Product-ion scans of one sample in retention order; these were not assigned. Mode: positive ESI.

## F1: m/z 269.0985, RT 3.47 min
117.0332=21%
145.0280=62%
149.0588=19%
177.0526=57%
205.0746=27%
226.0750=32%
237.0597=27%
241.0942=41%
251.0807=25%
253.0592=27%
254.0669=100%
255.0628=22%

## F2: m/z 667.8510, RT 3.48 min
112.0744=5%
130.0860=3%
137.0617=4%
164.0704=5%
177.0518=6%
207.0656=12%
311.1241=3%
344.1463=6%
540.0037=5%
608.3441=3%
622.0289=100%
623.0349=13%
624.0350=4%
667.8557=10%

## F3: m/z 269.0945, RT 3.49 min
145.0319=5%
177.0551=6%
224.0682=8%
241.0944=6%
254.0674=27%
256.0797=6%
269.0918=100%

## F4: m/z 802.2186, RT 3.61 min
152.0707=31%
295.0594=7%
313.0711=53%
314.0730=10%
337.0725=4%
445.1129=13%
457.1144=7%
475.1211=8%
501.1042=13%
519.1135=62%
520.1166=13%
651.1561=100%
652.1592=38%
653.1630=10%

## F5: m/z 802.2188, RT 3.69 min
152.0703=25%
295.0610=7%
313.0701=41%
314.0732=8%
317.0681=13%
433.1161=6%
445.1144=15%
475.1245=8%
501.1047=13%
519.1155=52%
520.1172=15%
651.1559=100%
652.1584=35%
653.1621=8%

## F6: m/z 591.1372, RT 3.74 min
177.0541=16%
313.0714=100%
314.0735=15%
387.0406=39%
397.0928=36%
405.0508=42%
415.1050=37%
417.0508=15%
433.1141=96%
434.1180=32%
435.0614=17%
489.0700=24%
565.1495=38%
588.1381=18%

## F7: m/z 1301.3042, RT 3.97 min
313.0707=7%
314.0741=1%
445.1142=4%
446.1164=1%
475.1230=2%
501.1029=3%
519.1135=19%
520.1182=4%
607.1652=2%
651.1558=100%
652.1590=33%
653.1613=8%
654.1633=2%

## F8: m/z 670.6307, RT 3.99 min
177.0544=26%
313.0732=55%
314.0740=23%
489.0718=49%
497.1059=29%
519.1156=45%
541.0948=23%
587.1383=23%
621.1129=75%
622.0302=100%
622.1155=26%
623.0273=20%
629.1528=19%
651.1578=32%

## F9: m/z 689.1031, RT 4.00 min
207.0639=14%
313.0709=12%
387.0434=7%
405.0533=8%
417.0493=7%
429.0445=7%
435.0592=12%
471.0757=8%
489.0681=61%
490.0720=26%
621.1104=100%
622.1149=33%
623.1221=9%
687.1618=7%

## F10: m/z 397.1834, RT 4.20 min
269.1047=10%
397.1844=100%

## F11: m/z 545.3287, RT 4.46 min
200.1207=1%
203.0512=4%
263.1417=1%
272.1501=1%
273.1530=2%
281.1513=2%
282.1562=1%
337.1068=1%
363.2525=2%
365.2670=10%
366.2682=2%
367.2806=2%
543.3143=16%
545.3289=100%

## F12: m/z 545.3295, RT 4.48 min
203.0516=1%
263.1415=2%
272.1459=3%
281.1511=2%
301.0714=3%
337.1018=1%
363.2511=1%
365.2659=2%
542.3278=1%
543.3108=7%
545.3295=100%

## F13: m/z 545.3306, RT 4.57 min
147.0443=3%
177.0620=3%
207.0670=4%
337.1029=2%
365.2665=2%
415.1672=3%
543.3121=41%
545.3298=100%

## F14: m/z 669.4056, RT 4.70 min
137.1339=12%
149.1339=12%
153.1299=6%
177.0575=9%
273.2563=7%
289.2530=14%
291.2670=14%
293.2849=6%
307.2614=17%
308.2632=6%
309.2763=8%
325.2748=7%
622.0309=100%
623.0306=18%

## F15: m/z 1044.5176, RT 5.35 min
192.0663=5%
205.1939=4%
235.1766=3%
250.0711=7%
426.1080=8%
427.1078=4%
439.3525=6%
440.3601=3%
444.1180=6%
806.4625=2%
968.5094=11%
969.4976=4%
1044.5162=100%

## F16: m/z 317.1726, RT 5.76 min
105.0330=28%
106.0375=4%
137.0607=7%
149.0594=100%
150.0592=11%

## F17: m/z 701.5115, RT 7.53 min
95.0867=5%
109.1003=7%
133.1013=4%
183.0439=13%
184.0730=41%
239.2352=7%
263.2349=7%
313.2770=11%
314.2775=4%
337.2745=5%
575.5023=100%
576.5056=52%
577.5181=21%
578.5245=7%

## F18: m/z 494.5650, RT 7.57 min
494.5674=100%

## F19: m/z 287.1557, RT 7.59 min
168.0826=7%
180.0809=100%
181.0858=33%
182.0936=6%
183.1067=6%
197.1087=10%
198.1123=17%

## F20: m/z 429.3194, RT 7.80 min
160.0767=5%
200.1060=1%
398.3399=7%
399.3488=2%
410.3408=13%
411.3465=4%
429.3194=100%

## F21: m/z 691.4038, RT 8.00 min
123.1177=4%
337.1086=8%
338.0978=4%
376.2466=9%
413.1809=12%
519.2957=14%
520.3001=4%
691.4019=100%

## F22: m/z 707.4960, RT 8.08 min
577.5223=2%
578.5216=7%
579.5234=2%
707.4924=100%

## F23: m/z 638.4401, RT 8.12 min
95.0887=5%
149.1335=5%
167.1480=7%
228.1908=3%
239.2387=3%
241.1814=9%
259.1885=3%
313.2731=6%
497.4192=100%
498.4229=36%
499.4301=4%
563.3521=3%
635.4116=6%

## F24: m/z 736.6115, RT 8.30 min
184.0732=3%
236.1480=7%
306.2789=47%
307.2798=5%
337.2752=22%
338.2800=4%
456.3664=4%
474.3804=33%
475.3851=7%
498.3765=11%
499.3763=4%
597.4924=6%
599.5035=4%
736.6104=100%

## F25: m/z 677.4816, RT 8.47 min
184.0747=15%
337.1058=9%
365.1310=6%
551.5010=5%
576.5043=4%
677.4796=100%

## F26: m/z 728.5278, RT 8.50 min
123.1184=8%
135.1158=8%
183.0419=15%
263.2364=13%
265.2536=10%
337.2751=16%
339.2894=12%
599.5037=79%
600.5081=33%
601.5181=100%
602.5251=30%
603.5312=34%
604.5445=13%
725.4991=10%

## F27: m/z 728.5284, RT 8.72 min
135.1184=6%
148.9976=9%
183.0421=14%
263.2370=10%
265.2510=7%
337.2734=11%
339.2896=9%
599.5014=69%
600.5042=29%
601.5175=100%
602.5231=36%
603.5339=40%
604.5377=11%
725.5016=7%

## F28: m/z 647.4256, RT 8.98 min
95.0847=5%
109.1016=4%
121.1032=4%
135.1160=4%
149.1340=11%
167.1431=9%
183.0396=9%
241.1782=11%
337.1031=28%
337.2737=10%
521.3506=4%
521.4208=100%
522.4247=44%
523.4306=6%

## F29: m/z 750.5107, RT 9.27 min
148.9969=100%
467.2505=11%
577.5198=39%
578.5217=20%
599.5029=14%
601.5214=23%
621.4816=23%
623.5005=42%
624.5021=17%
625.5182=13%
627.5316=21%
747.4895=29%
748.4921=17%
750.5138=18%

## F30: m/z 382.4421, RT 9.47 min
158.1888=4%
382.4423=100%

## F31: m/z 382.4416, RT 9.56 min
382.4423=100%

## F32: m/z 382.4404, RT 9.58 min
270.3221=3%
382.4403=100%

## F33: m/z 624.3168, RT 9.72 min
460.2257=2%
461.2334=2%
533.2560=2%
561.2873=26%
562.2901=11%
563.2934=2%
575.2666=1%
593.2778=4%
594.2809=2%
621.3086=100%
621.6401=1%
622.0275=4%
622.3115=59%
624.3170=1%

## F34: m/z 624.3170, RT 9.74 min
460.2254=2%
461.2337=2%
533.2561=2%
540.0070=1%
561.2870=23%
562.2898=10%
563.2934=2%
593.2776=4%
594.2802=2%
621.3081=100%
622.0292=14%
622.3112=50%
624.3170=1%

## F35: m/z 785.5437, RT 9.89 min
183.0417=5%
184.0734=100%
185.0766=6%
263.2359=9%
277.1805=4%
337.2741=7%
599.5043=100%
600.5067=39%
601.5173=23%
602.5214=7%
603.5325=8%
611.4307=5%
662.6075=13%
782.5668=4%

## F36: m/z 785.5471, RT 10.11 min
95.0857=3%
109.1020=2%
123.1182=2%
183.0418=6%
184.0733=35%
263.2369=9%
337.2751=7%
575.5054=4%
599.5045=100%
600.5070=41%
601.5167=23%
602.5212=7%
603.5332=5%
662.6078=5%

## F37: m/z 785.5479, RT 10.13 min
123.1165=4%
183.0423=9%
184.0732=35%
185.0762=3%
263.2372=9%
337.2756=8%
338.2768=3%
575.5066=4%
599.5037=100%
600.5090=40%
601.5161=25%
602.5216=9%
603.5312=6%
662.6122=4%

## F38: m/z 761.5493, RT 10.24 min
95.0858=3%
183.0419=5%
184.0733=36%
185.0769=3%
239.2371=6%
263.2377=5%
313.2742=5%
337.2744=3%
573.4871=13%
574.4926=7%
575.5033=100%
576.5076=36%
577.5137=12%
758.5667=3%

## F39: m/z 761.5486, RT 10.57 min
95.0855=3%
109.1021=2%
183.0426=5%
184.0733=14%
239.2372=6%
263.2386=4%
313.2725=6%
573.4885=20%
574.4916=8%
575.5032=100%
576.5067=36%
577.5117=11%
578.5188=3%
636.5991=2%

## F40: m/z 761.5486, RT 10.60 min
95.0863=2%
183.0414=6%
184.0739=12%
239.2361=5%
263.2350=3%
313.2722=3%
337.2740=3%
573.4880=19%
574.4945=8%
575.5029=100%
576.5070=37%
577.5140=12%
578.5160=3%
636.5958=2%

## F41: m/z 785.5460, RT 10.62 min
95.0859=4%
183.0422=7%
184.0727=6%
245.2264=3%
263.2365=11%
277.1796=4%
337.2734=8%
575.5033=5%
599.5038=100%
600.5071=38%
601.5166=25%
602.5214=8%
603.5333=4%
613.4454=3%

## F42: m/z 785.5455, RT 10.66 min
95.0858=3%
109.1012=3%
121.1027=2%
123.1164=3%
183.0422=6%
184.0735=6%
263.2371=10%
337.2746=7%
575.5030=6%
599.5032=100%
600.5078=38%
601.5175=24%
602.5236=8%
603.5297=4%

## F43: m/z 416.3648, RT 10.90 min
122.0746=3%
123.0808=4%
135.0834=2%
150.0674=23%
151.0753=100%
152.0799=17%
161.0979=2%
164.0813=3%
177.0912=5%
178.0957=2%
191.1068=26%
192.1112=3%
205.1232=5%
416.3627=22%

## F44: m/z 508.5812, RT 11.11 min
505.5057=2%
506.5297=13%
508.5832=100%

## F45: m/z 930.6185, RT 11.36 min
87.0470=3%
200.1178=5%
417.2443=3%
475.2976=4%
533.3299=6%
591.3727=4%
649.4221=4%
707.4515=4%
708.4628=3%
765.4990=4%
766.4941=4%
823.5244=2%
928.1396=5%
930.6169=100%

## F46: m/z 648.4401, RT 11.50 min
337.1021=20%
438.2869=4%
523.4376=5%
648.4392=100%

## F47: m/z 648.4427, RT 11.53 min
337.1017=26%
409.2594=4%
621.4294=5%
648.4409=100%

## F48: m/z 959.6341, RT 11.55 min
157.1233=5%
175.1339=4%
475.2864=6%
649.4131=5%
707.4741=3%
765.4907=5%
823.5449=3%
824.5423=4%
881.5861=4%
957.6641=8%
959.6399=100%

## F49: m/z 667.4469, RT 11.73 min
313.1945=6%
651.7652=7%
665.5352=7%
667.4443=100%

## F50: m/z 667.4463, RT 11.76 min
467.3089=4%
651.4158=3%
667.4517=100%

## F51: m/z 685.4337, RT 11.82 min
561.4855=1%
685.4366=100%

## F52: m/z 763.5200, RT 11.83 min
81.0711=3%
101.0707=100%
102.0748=4%
121.1020=4%
135.1163=2%
148.9973=2%
167.0716=3%
183.0426=2%
575.5032=23%
576.5073=10%
577.5123=4%
621.4885=2%
635.4572=3%
663.4514=3%

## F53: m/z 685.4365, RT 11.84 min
685.2237=1%
685.2926=1%
685.4359=100%

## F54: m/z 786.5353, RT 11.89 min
123.0906=7%
124.0874=100%
125.0817=65%
126.0842=6%
127.0883=5%
187.0361=12%
339.1613=6%
495.2669=6%
551.3312=11%
552.3384=5%
599.5033=12%
601.5201=5%
607.3941=14%
663.4515=10%

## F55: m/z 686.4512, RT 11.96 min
423.2604=5%
533.3391=4%
561.4841=15%
562.4870=7%
563.4970=4%
670.7759=5%
671.1222=4%
684.4573=5%
686.4483=100%

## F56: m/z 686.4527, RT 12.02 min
561.4916=19%
671.4570=6%
683.4338=7%
686.4510=100%

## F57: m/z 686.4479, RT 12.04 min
299.2632=6%
394.2456=7%
561.4886=23%
562.4958=12%
670.7868=8%
671.1145=8%
686.4532=100%

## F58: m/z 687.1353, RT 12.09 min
183.0448=5%
351.2253=7%
561.4835=18%
562.4890=5%
685.4225=13%
687.1347=100%

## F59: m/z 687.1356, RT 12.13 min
561.4940=20%
685.4320=13%
687.1353=100%

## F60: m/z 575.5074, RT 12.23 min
95.0860=4%
109.1022=4%
115.9635=2%
151.0755=100%
152.0793=6%
168.1021=26%
263.2346=3%
573.3629=5%
573.4874=3%
575.5036=25%

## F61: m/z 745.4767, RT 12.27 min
148.9975=100%
263.2351=7%
467.2535=21%
575.5021=14%
599.5038=22%
600.5084=11%
601.5173=27%
602.5242=9%
621.4839=45%
622.4904=15%
623.5001=25%
624.5089=9%
743.4606=8%
745.4766=68%

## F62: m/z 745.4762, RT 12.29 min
148.9977=100%
167.0074=9%
467.2555=18%
489.2365=9%
575.5026=18%
599.5029=23%
600.5059=9%
601.5194=24%
602.5243=9%
621.4843=53%
622.4900=16%
623.5004=30%
743.4628=13%
745.4767=85%

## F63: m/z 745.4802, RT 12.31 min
148.9978=100%
167.0076=9%
467.2533=17%
489.2360=8%
575.5030=16%
599.5051=20%
601.5219=24%
617.4487=11%
621.4850=35%
622.4885=17%
623.4999=33%
624.5062=9%
743.4643=13%
745.4749=81%

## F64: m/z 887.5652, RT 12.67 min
459.2178=3%
473.2325=5%
487.2513=3%
515.2434=21%
516.2487=10%
517.2506=2%
547.2702=5%
575.2662=100%
576.2669=38%
577.2707=9%
869.5547=7%
870.5635=7%
885.5565=3%
887.5696=17%

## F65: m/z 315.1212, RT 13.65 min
84.9597=4%
105.0329=23%
149.0586=100%
150.0616=14%
248.8953=5%

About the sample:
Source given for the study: food metagenome
Mass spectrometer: maXis
Study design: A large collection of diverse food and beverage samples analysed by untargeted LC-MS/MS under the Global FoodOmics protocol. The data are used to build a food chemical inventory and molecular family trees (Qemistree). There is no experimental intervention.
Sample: method: dilution 1x; material: red chard
Project: GFOP - subsets - Qemistree
